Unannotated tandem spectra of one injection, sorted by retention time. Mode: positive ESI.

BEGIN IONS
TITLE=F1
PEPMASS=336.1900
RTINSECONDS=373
318.328 999
308.306 164
252.243 495
END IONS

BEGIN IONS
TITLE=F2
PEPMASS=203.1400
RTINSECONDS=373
185.228 278
170.199 140
161.185 106
156.055 101
155.145 999
140.088 186
113.125 70
112.102 135
74.087 554
END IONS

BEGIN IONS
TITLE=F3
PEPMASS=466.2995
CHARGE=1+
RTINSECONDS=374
449.354 536
448.462 999
420.870 116
403.303 393
392.431 184
385.322 160
369.334 486
353.364 143
157.204 158
123.165 186
END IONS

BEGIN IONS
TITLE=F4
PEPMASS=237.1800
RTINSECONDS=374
219.219 999
201.244 87
195.132 251
191.190 95
179.180 336
177.202 98
163.204 68
137.071 53
123.037 75
121.121 54
END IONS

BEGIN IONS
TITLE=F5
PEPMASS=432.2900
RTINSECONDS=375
415.331 999
414.359 845
400.449 171
397.284 310
387.300 507
372.339 152
369.314 593
359.299 158
351.306 178
123.127 249
END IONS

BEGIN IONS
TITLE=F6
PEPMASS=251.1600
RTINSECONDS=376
233.286 999
215.240 195
209.191 130
205.241 143
195.176 123
191.206 164
175.174 62
129.118 94
123.130 437
121.114 60
END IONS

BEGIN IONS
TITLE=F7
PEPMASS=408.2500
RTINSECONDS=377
390.392 72
361.371 63
360.374 128
332.387 263
292.987 77
292.302 999
END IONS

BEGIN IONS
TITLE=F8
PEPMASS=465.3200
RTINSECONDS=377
448.453 185
447.515 999
433.527 172
430.493 142
420.507 271
419.490 136
409.412 211
407.457 632
405.419 268
392.450 393
END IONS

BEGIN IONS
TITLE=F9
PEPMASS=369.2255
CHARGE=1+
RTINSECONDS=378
352.412 321
351.326 999
337.410 202
333.337 129
323.356 82
313.214 129
311.383 250
295.206 261
293.312 91
281.333 83
END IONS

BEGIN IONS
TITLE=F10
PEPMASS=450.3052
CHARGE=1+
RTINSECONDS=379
433.448 79
432.433 278
405.430 120
399.413 61
392.410 999
391.398 208
387.462 271
348.416 48
338.367 126
123.091 58
END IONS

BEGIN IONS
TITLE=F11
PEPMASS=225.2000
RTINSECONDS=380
209.002 61
207.248 928
155.936 51
155.177 999
113.133 58
END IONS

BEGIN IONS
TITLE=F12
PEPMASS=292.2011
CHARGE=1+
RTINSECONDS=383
274.321 999
260.248 70
256.306 105
250.250 74
236.191 73
234.277 71
233.270 121
232.195 61
218.194 69
209.199 637
END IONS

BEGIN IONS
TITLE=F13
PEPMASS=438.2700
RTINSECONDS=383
393.257 487
392.254 64
293.205 999
292.202 474
END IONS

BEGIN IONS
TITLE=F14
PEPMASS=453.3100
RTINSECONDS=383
435.358 44
408.249 999
372.228 53
361.236 60
292.202 131
227.212 239
210.185 302
END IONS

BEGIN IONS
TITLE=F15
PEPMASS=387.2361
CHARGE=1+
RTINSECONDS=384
370.388 490
369.382 999
352.415 130
329.406 160
327.374 231
324.347 187
271.280 331
255.308 179
239.298 187
105.096 251
END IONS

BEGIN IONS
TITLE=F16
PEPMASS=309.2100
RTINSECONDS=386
292.323 42
291.360 999
251.297 159
249.263 88
235.281 72
207.248 46
193.174 53
183.209 55
123.123 76
109.144 116
END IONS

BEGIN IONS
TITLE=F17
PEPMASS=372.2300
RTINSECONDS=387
355.288 342
354.260 999
327.290 186
312.344 42
309.277 145
289.166 109
288.225 858
END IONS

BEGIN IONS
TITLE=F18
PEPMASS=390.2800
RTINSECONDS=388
373.392 292
372.456 999
371.818 124
344.676 93
327.387 154
306.378 109
293.358 104
292.353 77
277.311 95
123.130 144
END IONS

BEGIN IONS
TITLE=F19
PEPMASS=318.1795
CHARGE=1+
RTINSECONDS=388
301.343 475
300.311 999
286.329 87
283.318 95
262.313 100
260.327 136
255.188 118
244.264 107
171.151 561
153.138 82
END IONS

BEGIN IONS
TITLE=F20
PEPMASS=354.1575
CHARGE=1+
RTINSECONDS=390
337.333 186
336.355 999
335.416 146
318.246 100
309.323 66
296.330 102
280.159 110
258.255 63
222.252 124
164.179 91
END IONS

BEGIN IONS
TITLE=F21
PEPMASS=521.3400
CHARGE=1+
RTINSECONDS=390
503.503 686
489.437 268
463.320 926
445.301 999
427.313 281
409.373 394
408.486 252
215.105 783
181.130 355
123.075 179
END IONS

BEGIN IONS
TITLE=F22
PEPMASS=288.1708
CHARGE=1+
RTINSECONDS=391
288.171 999
271.146 52
215.083 620
205.096 57
159.020 208
156.138 48
149.060 41
END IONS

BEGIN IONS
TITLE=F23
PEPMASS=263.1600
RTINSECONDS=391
246.235 103
245.271 999
227.288 79
217.166 115
205.193 179
201.259 51
189.202 69
170.120 365
149.083 237
141.180 47
END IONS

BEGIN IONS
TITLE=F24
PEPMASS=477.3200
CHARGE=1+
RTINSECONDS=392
460.445 390
459.501 999
458.469 380
447.438 479
445.435 501
432.439 339
419.477 425
401.468 246
378.421 949
140.167 254
END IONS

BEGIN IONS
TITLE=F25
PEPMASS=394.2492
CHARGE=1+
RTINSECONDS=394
350.207 711
349.232 54
332.197 282
319.184 81
309.199 53
308.197 999
292.198 56
266.150 425
263.163 54
140.143 134
END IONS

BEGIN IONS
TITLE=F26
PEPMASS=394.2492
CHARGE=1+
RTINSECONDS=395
378.390 377
377.374 154
351.245 59
350.356 999
349.430 87
319.331 127
318.291 57
END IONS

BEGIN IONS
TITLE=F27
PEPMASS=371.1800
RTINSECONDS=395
354.159 108
326.163 999
287.099 52
283.188 60
255.157 60
255.120 132
183.063 56
END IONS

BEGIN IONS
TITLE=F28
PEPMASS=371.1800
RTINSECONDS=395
354.279 999
353.332 188
326.928 56
326.247 739
311.284 47
255.189 65
END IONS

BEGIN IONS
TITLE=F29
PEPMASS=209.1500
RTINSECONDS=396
180.045 81
173.164 575
167.185 342
151.154 999
137.183 134
135.083 786
123.145 201
121.896 86
97.130 57
83.047 77
END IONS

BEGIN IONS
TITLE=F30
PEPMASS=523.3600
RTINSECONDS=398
506.430 225
505.463 999
491.586 419
478.467 284
465.470 875
463.425 244
447.328 917
429.296 371
411.449 842
408.449 339
END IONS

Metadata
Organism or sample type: Homo sapiens
Instrument: LTQ Orbitrap Velos
Material: primary human airway epithelial cells
Time: 12 h
Treatment: icMERS-CoV infection
Method: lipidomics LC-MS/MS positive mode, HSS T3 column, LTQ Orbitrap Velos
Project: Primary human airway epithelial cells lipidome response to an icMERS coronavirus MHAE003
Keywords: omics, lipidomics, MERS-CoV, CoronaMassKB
